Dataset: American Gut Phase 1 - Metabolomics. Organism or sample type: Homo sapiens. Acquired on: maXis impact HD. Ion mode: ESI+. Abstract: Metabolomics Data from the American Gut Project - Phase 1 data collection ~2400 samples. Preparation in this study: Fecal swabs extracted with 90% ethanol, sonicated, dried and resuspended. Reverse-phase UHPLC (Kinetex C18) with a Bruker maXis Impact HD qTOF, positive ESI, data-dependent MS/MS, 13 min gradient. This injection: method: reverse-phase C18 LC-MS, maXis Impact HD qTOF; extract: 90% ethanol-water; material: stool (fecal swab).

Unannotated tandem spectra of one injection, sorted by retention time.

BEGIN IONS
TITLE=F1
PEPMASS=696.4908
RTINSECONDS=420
215.127 56
216.132 6
227.202 100
228.206 8
303.182 8
455.314 7
635.379 24
693.411 10
694.409 9
696.492 40
END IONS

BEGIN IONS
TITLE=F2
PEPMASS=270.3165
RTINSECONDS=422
125.093 52
251.208 70
251.241 78
252.269 100
END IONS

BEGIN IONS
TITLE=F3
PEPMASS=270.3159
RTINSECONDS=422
85.100 10
91.055 7
111.080 9
111.113 8
127.147 5
239.120 9
247.221 6
268.302 7
270.318 100
END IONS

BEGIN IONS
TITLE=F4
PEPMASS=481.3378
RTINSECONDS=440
83.085 5
89.058 15
131.073 6
133.086 28
175.098 7
177.113 15
276.172 5
283.264 100
284.271 15
479.331 15
END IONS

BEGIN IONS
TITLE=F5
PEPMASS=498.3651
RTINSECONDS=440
85.103 3
89.059 12
133.086 4
239.234 3
254.141 3
283.263 100
284.267 16
479.385 3
495.330 8
496.332 7
END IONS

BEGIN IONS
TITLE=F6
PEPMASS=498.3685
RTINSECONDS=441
89.061 16
133.082 5
144.078 4
177.110 4
232.127 4
239.240 9
283.264 100
284.267 24
492.334 9
496.323 5
END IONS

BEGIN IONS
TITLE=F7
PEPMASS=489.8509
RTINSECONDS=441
133.084 11
177.117 10
207.111 7
237.225 8
239.238 7
283.263 100
284.266 32
399.284 6
473.350 8
488.301 12
END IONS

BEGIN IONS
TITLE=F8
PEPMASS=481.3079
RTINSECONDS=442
89.060 15
133.088 12
166.090 3
177.116 10
239.235 5
283.263 66
284.267 16
470.316 5
479.341 6
481.306 100
END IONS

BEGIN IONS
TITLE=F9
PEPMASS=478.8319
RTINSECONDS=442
89.061 11
109.102 6
133.085 8
177.112 13
239.242 5
260.083 4
283.263 100
284.272 11
386.232 4
470.342 5
END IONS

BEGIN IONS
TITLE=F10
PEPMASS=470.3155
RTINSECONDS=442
87.047 7
133.082 7
210.125 6
239.239 10
283.228 10
283.263 100
284.233 7
284.266 10
413.787 6
467.286 7
END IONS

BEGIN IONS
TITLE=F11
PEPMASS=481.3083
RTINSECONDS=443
89.061 6
125.131 3
133.089 15
188.104 7
239.239 9
283.264 84
284.267 14
470.311 4
479.335 7
481.307 100
END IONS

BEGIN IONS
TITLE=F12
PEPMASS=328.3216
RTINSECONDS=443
81.070 19
135.121 10
207.212 10
249.265 15
287.311 12
310.351 9
311.099 8
312.301 12
326.384 11
328.326 100
END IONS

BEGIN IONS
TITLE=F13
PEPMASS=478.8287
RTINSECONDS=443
98.983 9
131.069 7
177.112 10
239.237 5
255.235 14
266.167 5
283.263 100
284.267 20
451.214 6
478.824 5
END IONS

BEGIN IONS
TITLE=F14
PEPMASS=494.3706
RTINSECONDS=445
89.058 10
106.075 9
133.085 6
197.152 6
219.215 6
235.106 6
255.232 100
256.247 8
275.295 9
283.271 7
END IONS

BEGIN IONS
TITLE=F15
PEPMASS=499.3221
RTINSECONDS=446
80.054 6
133.086 12
188.103 8
233.185 7
321.271 9
382.291 6
437.314 9
441.314 8
497.345 7
499.326 100
END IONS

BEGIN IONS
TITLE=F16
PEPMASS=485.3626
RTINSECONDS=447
109.109 11
134.093 11
203.183 14
244.041 13
309.282 14
336.326 23
409.697 11
424.728 16
482.841 13
485.358 100
END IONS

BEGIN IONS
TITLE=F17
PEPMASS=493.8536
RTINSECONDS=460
89.059 25
117.091 7
133.087 10
177.117 8
255.231 7
283.264 100
284.267 25
373.214 9
485.345 7
486.337 7
END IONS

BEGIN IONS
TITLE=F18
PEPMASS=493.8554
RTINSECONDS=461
89.058 24
133.086 21
283.264 100
284.260 32
362.220 10
435.309 11
477.382 17
478.385 10
483.366 11
485.840 10
END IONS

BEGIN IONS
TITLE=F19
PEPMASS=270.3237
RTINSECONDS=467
109.103 59
139.024 76
189.999 74
203.880 100
END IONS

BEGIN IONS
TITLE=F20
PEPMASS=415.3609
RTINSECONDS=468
125.934 8
127.146 8
133.099 15
151.077 100
165.091 8
177.089 16
191.101 29
309.295 8
413.276 9
413.327 17
END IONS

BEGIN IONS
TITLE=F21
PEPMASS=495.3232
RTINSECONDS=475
89.060 10
133.085 19
177.114 7
267.273 4
311.295 83
312.256 4
312.300 13
351.215 4
484.334 4
495.323 100
END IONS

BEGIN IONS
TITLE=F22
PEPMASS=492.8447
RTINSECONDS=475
89.058 22
111.066 5
133.086 19
151.091 5
166.090 14
227.202 5
254.139 6
267.268 8
311.297 100
312.298 16
END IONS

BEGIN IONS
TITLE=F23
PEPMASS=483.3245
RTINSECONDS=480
166.138 21
173.153 14
311.293 49
341.091 14
463.395 18
464.389 28
465.391 30
481.317 14
481.350 29
483.327 100
END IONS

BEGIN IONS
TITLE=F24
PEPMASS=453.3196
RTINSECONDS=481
98.984 10
143.021 7
187.094 5
189.163 6
311.295 9
317.276 6
434.474 6
451.280 6
451.340 6
453.316 100
END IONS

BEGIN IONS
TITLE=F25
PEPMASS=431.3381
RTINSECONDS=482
103.040 5
120.080 11
165.092 13
167.039 4
249.214 4
311.293 100
312.293 5
313.300 7
405.754 4
429.306 6
END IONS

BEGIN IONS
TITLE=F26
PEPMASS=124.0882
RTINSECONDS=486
83.062 5
124.086 100
END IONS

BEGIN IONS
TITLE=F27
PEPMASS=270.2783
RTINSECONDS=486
81.071 6
85.099 8
172.087 6
210.219 7
226.251 11
235.117 6
258.240 11
270.281 100
END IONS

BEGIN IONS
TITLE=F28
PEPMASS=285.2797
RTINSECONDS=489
89.062 28
153.129 33
181.059 40
184.098 43
201.178 32
223.209 33
225.146 32
251.919 41
283.284 31
285.275 100
END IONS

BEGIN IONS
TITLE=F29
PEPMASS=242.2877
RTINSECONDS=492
85.101 10
125.127 3
149.098 3
171.003 3
223.064 2
242.286 100
END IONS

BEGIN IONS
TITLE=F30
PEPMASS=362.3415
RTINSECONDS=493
93.070 11
119.087 5
140.111 6
164.154 8
195.117 5
201.016 5
258.971 8
261.264 6
360.121 5
362.344 100
END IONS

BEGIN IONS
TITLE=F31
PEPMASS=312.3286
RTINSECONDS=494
86.102 4
157.123 4
192.104 5
205.151 5
231.124 4
237.208 4
270.280 8
276.048 4
293.297 6
312.326 100
END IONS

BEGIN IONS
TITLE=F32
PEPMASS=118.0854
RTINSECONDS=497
85.944 5
118.087 100
END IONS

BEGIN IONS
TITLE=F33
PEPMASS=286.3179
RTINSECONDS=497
129.090 58
149.112 56
243.256 78
268.304 86
284.306 100
END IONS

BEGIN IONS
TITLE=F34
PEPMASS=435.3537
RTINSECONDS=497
98.984 100
135.086 4
160.086 4
210.992 5
267.175 5
311.295 14
392.953 4
421.358 4
433.296 10
433.374 5
END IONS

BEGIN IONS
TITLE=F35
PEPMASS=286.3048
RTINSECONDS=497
86.102 83
93.055 74
99.117 60
117.103 94
166.814 69
267.177 91
268.161 83
284.309 100
END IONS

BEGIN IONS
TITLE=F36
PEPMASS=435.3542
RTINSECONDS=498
98.952 8
98.984 100
116.997 14
143.094 6
164.990 7
206.018 6
210.991 7
263.048 6
267.174 6
433.295 10
END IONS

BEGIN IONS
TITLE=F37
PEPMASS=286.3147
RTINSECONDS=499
97.099 4
99.115 11
109.101 11
211.169 5
236.873 7
239.126 4
281.855 6
284.293 13
286.311 100
END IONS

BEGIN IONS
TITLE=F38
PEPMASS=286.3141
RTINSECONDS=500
175.011 4
198.010 9
226.229 10
239.247 5
244.293 5
284.288 13
286.311 100
END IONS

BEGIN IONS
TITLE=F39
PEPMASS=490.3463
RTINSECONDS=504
152.151 11
249.069 53
305.126 32
361.190 73
362.195 28
417.256 37
418.267 14
473.321 100
474.326 20
488.347 24
END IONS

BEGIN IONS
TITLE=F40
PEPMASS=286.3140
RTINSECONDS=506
85.100 8
172.173 4
174.961 5
284.295 62
286.311 100
END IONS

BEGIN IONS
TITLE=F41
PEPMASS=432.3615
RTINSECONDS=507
98.984 36
109.101 10
116.993 12
135.078 11
165.086 9
189.095 11
191.107 100
192.115 13
197.010 10
432.360 54
END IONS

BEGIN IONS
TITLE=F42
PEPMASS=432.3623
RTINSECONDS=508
98.985 96
116.993 18
152.080 16
164.085 21
189.092 14
191.106 74
198.996 24
228.999 17
414.304 16
432.360 100
END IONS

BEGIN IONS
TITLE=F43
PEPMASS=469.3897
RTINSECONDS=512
126.023 2
135.116 2
296.333 2
451.376 2
466.300 3
466.539 11
467.332 13
467.381 3
467.536 4
469.387 100
END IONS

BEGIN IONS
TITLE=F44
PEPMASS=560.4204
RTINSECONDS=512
86.060 7
99.079 6
115.112 26
117.094 39
173.157 13
175.134 15
233.173 9
283.253 7
557.438 100
558.437 27
END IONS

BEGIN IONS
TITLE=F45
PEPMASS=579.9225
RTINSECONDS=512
81.031 39
115.111 39
117.092 52
135.115 40
157.122 54
173.155 64
231.200 37
243.178 47
255.246 38
311.298 100
END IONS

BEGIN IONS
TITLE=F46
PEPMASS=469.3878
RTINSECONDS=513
160.125 2
177.173 3
299.274 2
411.275 2
466.302 3
466.535 9
467.248 2
467.333 5
467.537 6
469.387 100
END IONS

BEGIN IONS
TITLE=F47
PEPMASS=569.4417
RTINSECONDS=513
76.083 23
81.032 25
115.110 71
117.089 37
173.156 100
175.131 23
214.156 43
566.413 38
566.558 25
567.506 26
END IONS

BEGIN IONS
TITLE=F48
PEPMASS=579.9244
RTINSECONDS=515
81.030 40
117.093 100
173.154 75
185.138 39
214.153 59
243.181 35
311.297 49
562.520 37
577.482 61
579.918 70
END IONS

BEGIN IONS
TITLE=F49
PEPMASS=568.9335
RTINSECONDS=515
86.059 26
115.112 71
117.091 31
173.156 100
174.161 25
185.137 31
231.195 47
233.175 40
282.279 40
300.293 23
END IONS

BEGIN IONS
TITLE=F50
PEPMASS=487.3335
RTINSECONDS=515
263.085 19
319.148 26
320.148 16
375.209 55
376.208 27
431.270 48
485.286 12
485.325 9
485.363 14
487.338 100
END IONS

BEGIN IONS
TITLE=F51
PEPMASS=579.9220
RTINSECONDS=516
81.032 44
115.115 56
149.132 46
172.120 44
173.153 88
214.155 58
241.201 40
243.175 100
559.461 68
577.422 50
END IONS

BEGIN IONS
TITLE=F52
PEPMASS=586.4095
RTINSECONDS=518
87.045 12
206.138 21
227.201 100
228.211 16
287.948 12
309.273 14
558.010 31
583.429 19
584.428 13
586.413 21
END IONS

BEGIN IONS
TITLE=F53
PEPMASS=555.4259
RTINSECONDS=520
87.044 5
117.091 6
215.147 5
227.198 8
280.268 9
331.187 5
345.285 6
506.494 5
552.526 8
555.427 100
END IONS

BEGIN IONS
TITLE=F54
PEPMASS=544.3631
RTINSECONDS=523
81.073 16
117.090 21
150.129 12
155.016 11
227.203 30
255.149 14
292.680 12
311.313 12
380.233 12
544.356 100
END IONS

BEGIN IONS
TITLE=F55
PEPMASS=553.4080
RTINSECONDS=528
87.041 2
157.069 2
175.132 4
269.242 2
282.279 3
283.111 2
295.282 3
355.187 2
551.373 6
553.411 100
END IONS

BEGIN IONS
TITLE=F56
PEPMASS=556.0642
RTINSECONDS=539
87.044 44
117.091 100
137.109 16
175.135 31
186.124 36
196.140 15
215.148 14
233.176 36
407.301 14
554.415 17
END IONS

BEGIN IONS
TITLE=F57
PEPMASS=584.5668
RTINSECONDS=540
266.286 57
284.294 53
302.304 28
548.541 78
549.533 28
558.018 53
566.553 100
567.559 36
582.351 21
584.559 68
END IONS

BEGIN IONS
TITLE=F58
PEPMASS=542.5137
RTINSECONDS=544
240.274 26
252.269 39
270.279 30
506.499 15
507.505 20
524.499 54
525.493 30
540.413 16
540.534 23
542.518 100
END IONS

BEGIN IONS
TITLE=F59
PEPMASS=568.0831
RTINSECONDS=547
281.296 14
282.280 93
283.284 18
299.307 14
309.326 15
310.312 100
311.316 21
327.340 16
565.565 66
566.568 38
END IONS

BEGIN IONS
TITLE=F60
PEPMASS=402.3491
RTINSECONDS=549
121.064 5
123.044 7
136.056 6
137.059 22
138.068 9
163.079 7
177.090 24
178.097 9
192.120 6
402.352 100
END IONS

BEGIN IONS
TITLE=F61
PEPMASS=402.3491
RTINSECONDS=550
121.066 3
136.051 8
137.059 20
138.068 10
163.075 5
177.091 16
191.108 4
400.301 3
400.390 3
402.350 100
END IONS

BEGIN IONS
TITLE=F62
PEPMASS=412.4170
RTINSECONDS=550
99.120 5
142.084 7
151.073 7
152.157 5
177.089 5
333.830 8
339.267 6
410.416 6
410.472 16
412.419 100
END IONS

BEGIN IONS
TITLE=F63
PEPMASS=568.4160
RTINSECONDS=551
175.133 10
281.296 13
282.281 100
283.282 16
299.303 14
310.311 61
311.312 20
327.332 17
565.565 77
566.568 37
END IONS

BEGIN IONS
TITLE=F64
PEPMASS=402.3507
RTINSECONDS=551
136.056 4
137.061 16
138.068 12
149.099 3
150.068 4
163.080 5
177.091 23
191.108 5
400.312 4
402.350 100
END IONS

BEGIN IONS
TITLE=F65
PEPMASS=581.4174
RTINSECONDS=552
97.100 25
117.091 100
175.136 32
245.227 16
282.281 19
300.294 22
310.317 15
527.478 16
579.432 19
579.558 22
END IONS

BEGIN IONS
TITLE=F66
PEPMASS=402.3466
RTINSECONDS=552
136.050 35
137.061 79
138.037 9
138.070 16
149.060 10
157.017 11
177.092 21
303.780 12
400.311 10
402.350 100
END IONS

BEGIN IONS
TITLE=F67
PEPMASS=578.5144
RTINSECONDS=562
108.091 11
157.100 11
279.252 13
282.286 12
282.344 11
575.357 17
575.411 11
576.326 13
576.497 48
578.517 100
END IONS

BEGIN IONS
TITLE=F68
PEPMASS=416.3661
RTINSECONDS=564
123.080 6
135.083 4
150.067 7
151.076 56
152.079 8
177.089 8
191.106 13
205.122 7
414.293 7
416.366 100
END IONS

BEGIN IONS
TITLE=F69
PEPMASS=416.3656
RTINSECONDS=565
123.082 3
150.067 11
151.075 54
152.079 6
177.089 8
191.107 13
192.108 4
205.122 4
341.286 3
416.365 100
END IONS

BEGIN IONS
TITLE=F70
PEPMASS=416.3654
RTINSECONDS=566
123.083 3
150.068 10
151.076 68
152.081 11
175.074 3
177.093 3
191.107 18
192.112 4
205.123 7
416.366 100
END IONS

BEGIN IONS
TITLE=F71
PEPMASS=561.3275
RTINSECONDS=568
264.274 28
282.282 34
285.299 14
310.312 40
540.531 14
544.509 37
558.536 26
559.384 85
559.521 26
561.323 100
END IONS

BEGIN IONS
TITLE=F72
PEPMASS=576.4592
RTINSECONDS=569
157.124 6
187.129 5
200.098 6
205.128 7
227.184 6
497.415 6
529.353 5
573.366 10
574.371 7
576.465 100
END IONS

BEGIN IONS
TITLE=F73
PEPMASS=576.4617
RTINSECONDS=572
148.127 8
267.150 7
287.763 8
319.225 7
334.246 9
403.209 9
573.370 30
574.363 25
574.464 7
576.465 100
END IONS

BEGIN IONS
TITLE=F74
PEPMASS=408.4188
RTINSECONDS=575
79.056 12
179.136 6
243.133 15
317.977 8
354.204 6
369.351 6
390.303 11
408.422 100
END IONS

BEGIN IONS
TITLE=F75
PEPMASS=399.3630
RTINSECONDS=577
109.062 14
123.082 5
123.112 5
135.118 5
159.122 7
163.144 6
184.891 7
272.225 7
341.207 7
399.365 100
END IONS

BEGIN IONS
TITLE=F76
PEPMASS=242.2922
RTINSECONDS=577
81.070 100
97.101 55
165.197 74
200.169 81
201.041 98
224.098 71
231.901 62
END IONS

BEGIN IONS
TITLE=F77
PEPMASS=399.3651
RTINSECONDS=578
83.049 7
97.062 6
109.063 10
145.093 7
199.147 8
238.128 6
283.179 9
360.104 8
397.332 7
399.366 100
END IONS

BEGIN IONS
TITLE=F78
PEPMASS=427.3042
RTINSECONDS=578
87.046 6
161.132 4
165.093 13
233.201 5
259.010 5
296.245 7
424.502 7
427.303 100
END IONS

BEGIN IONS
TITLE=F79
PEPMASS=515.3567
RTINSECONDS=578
171.135 7
231.187 6
235.154 7
455.236 7
474.930 5
499.252 7
512.410 6
513.363 9
513.505 8
515.355 100
END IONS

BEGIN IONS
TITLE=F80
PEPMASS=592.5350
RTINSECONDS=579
223.125 10
297.199 11
310.308 32
427.267 7
565.898 7
589.374 12
590.349 10
590.446 7
590.494 9
592.527 100
END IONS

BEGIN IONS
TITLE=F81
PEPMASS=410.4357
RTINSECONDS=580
81.065 8
150.997 7
157.102 9
185.118 7
186.173 12
266.961 8
271.315 7
308.339 6
408.428 35
410.437 100
END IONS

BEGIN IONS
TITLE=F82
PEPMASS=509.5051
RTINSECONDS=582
253.267 11
254.245 13
255.248 16
271.277 14
281.307 12
282.281 56
283.171 10
283.287 17
299.307 15
509.508 100
END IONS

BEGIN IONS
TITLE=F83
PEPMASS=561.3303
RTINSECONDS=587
124.091 10
267.291 9
282.269 10
310.310 18
501.090 11
515.318 10
546.527 12
559.386 88
559.527 21
561.324 100
END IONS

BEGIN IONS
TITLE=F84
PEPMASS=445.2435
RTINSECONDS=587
183.067 5
342.194 4
355.257 4
368.280 5
371.221 4
399.238 24
429.056 4
443.289 7
443.336 21
445.243 100
END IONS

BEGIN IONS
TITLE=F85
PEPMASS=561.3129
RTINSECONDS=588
87.044 9
125.139 9
284.296 13
310.312 25
515.324 16
546.521 14
558.407 13
559.380 100
559.498 12
559.536 10
END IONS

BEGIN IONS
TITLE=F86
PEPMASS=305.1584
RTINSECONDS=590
91.054 6
300.911 5
305.157 100
END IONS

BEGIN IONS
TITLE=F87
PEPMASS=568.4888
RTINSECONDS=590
97.067 16
157.120 18
309.328 24
310.315 29
326.270 100
344.286 43
565.444 15
565.567 23
566.573 23
568.497 30
END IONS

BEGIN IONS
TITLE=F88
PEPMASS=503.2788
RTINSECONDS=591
133.971 71
135.115 74
176.040 67
218.001 52
271.026 52
285.131 52
299.151 60
437.960 90
457.275 100
501.314 74
END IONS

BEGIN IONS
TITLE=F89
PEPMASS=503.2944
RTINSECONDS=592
150.130 28
152.080 23
238.258 19
276.703 27
296.186 32
434.961 30
440.314 19
457.278 100
501.357 42
501.477 19
END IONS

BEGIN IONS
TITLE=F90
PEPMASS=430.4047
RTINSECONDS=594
118.071 3
171.123 4
177.113 3
207.096 3
243.209 3
306.206 3
397.384 7
427.288 5
428.300 7
430.408 100
END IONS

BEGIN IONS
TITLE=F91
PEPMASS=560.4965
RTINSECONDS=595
98.986 77
261.156 100
265.275 67
282.288 75
310.313 100
410.999 71
457.274 90
515.310 75
557.353 94
557.474 81
END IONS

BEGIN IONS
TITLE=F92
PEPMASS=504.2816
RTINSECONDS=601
133.086 40
155.085 52
197.089 42
369.197 59
399.238 81
457.270 56
476.554 42
501.241 39
501.324 85
504.279 100
END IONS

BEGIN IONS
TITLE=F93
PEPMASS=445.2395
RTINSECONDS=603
90.063 6
140.065 8
247.200 6
277.139 8
283.154 5
287.144 7
341.194 11
399.243 8
443.293 10
445.239 100
END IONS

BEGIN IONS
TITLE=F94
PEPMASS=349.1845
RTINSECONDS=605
238.118 9
239.077 8
347.135 6
349.186 100
END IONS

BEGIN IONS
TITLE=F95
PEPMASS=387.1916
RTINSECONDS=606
90.058 57
225.043 60
284.149 38
300.088 45
341.191 47
385.215 78
385.252 100
END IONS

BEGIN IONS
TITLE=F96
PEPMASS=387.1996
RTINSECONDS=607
87.044 8
90.977 8
124.918 9
133.979 7
269.002 9
341.200 32
359.207 9
385.252 38
385.298 13
387.200 100
END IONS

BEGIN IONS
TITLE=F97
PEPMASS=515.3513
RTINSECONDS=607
124.111 4
355.282 4
383.130 5
411.282 9
430.430 5
467.363 5
512.381 5
512.802 5
513.360 6
515.358 100
END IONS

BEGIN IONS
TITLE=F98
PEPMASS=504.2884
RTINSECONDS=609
175.130 27
333.214 30
348.891 27
399.239 29
457.279 88
501.297 25
501.350 42
501.380 46
502.354 32
504.282 100
END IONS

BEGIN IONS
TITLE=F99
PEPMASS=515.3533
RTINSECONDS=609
95.088 9
133.086 12
166.090 10
171.149 8
297.159 8
470.306 9
513.343 8
513.383 12
513.424 9
515.358 100
END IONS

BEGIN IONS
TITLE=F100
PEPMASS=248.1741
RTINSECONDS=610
80.946 16
83.059 10
101.073 9
124.088 100
165.113 8
189.107 10
207.121 9
225.909 5
237.905 9
248.176 15
END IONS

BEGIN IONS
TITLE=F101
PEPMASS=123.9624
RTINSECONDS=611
83.059 67
123.965 100
END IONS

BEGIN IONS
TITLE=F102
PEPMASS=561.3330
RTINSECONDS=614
87.052 7
266.285 6
309.330 10
377.300 6
407.988 6
458.283 6
558.393 8
559.381 70
559.514 16
561.328 100
END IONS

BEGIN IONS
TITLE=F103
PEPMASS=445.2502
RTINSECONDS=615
107.966 30
177.150 33
221.121 27
243.172 23
274.948 27
295.184 31
357.049 34
388.139 35
399.239 39
443.319 100
END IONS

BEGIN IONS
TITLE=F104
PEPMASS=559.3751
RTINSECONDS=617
88.046 10
171.142 10
457.273 14
457.339 12
515.323 11
516.311 15
556.392 13
557.326 15
557.391 11
559.379 100
END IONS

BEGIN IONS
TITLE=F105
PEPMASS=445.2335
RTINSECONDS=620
226.243 21
273.165 28
298.001 27
341.187 36
399.234 50
400.220 33
401.250 34
443.258 31
443.298 25
443.338 100
END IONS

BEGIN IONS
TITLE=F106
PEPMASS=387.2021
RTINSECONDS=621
283.144 9
327.143 6
327.204 6
341.191 20
357.393 5
368.380 5
371.239 6
385.258 14
385.295 10
387.199 100
END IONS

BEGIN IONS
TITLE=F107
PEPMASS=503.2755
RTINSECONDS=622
80.950 6
90.040 8
206.992 6
291.233 5
367.149 5
458.287 10
463.013 5
501.297 12
501.338 5
503.283 100
END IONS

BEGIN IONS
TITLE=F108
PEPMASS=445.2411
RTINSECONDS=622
194.030 7
352.674 8
360.094 5
390.223 5
399.229 8
399.259 6
400.234 6
443.303 18
443.386 5
445.237 100
END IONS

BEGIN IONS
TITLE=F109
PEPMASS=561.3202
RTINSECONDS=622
85.101 9
133.084 9
283.250 8
306.276 18
451.120 8
457.281 11
515.345 8
539.774 10
559.381 100
559.518 40
END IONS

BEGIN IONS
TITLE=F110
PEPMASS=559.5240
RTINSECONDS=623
87.044 17
117.090 13
145.082 10
275.152 10
538.539 10
549.334 15
556.366 11
556.557 16
557.371 15
559.520 100
END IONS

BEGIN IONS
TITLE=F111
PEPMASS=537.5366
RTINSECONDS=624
227.201 6
253.232 6
265.815 7
281.293 22
282.280 96
283.284 20
299.310 13
300.308 11
381.794 9
537.539 100
END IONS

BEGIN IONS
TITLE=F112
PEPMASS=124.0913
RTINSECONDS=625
123.088 4
123.961 11
124.088 100
124.160 2
END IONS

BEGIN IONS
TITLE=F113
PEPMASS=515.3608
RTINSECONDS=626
106.960 5
133.094 7
426.236 9
470.306 5
487.305 6
489.803 5
495.020 4
512.397 7
513.339 8
515.356 100
END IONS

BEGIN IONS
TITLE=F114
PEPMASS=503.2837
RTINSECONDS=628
110.104 5
279.195 5
399.250 6
411.263 6
457.281 25
484.362 7
500.206 8
500.506 5
501.301 8
503.286 100
END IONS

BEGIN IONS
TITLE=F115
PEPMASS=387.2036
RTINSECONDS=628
89.060 5
133.085 7
162.019 12
254.966 6
283.149 6
295.187 6
341.193 16
385.261 38
385.329 5
387.200 100
END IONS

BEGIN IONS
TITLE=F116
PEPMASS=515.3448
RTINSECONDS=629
80.949 77
97.103 56
233.219 58
249.159 73
283.161 56
327.222 54
379.204 48
466.901 100
469.991 52
503.313 48
END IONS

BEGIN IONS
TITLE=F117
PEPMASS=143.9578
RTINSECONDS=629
86.096 6
103.959 7
116.973 10
118.970 6
121.967 100
122.965 5
131.961 25
133.975 6
141.980 4
END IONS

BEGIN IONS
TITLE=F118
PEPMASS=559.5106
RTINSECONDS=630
87.044 5
235.163 1
300.316 1
305.083 1
385.256 1
515.335 3
516.329 2
556.369 4
556.432 2
559.517 100
END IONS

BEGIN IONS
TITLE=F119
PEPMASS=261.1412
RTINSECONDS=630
230.106 100
230.892 78
END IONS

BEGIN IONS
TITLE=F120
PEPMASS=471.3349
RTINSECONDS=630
90.978 5
179.110 5
232.895 5
269.122 5
353.155 11
456.114 6
468.356 5
469.215 6
469.536 6
471.330 100
END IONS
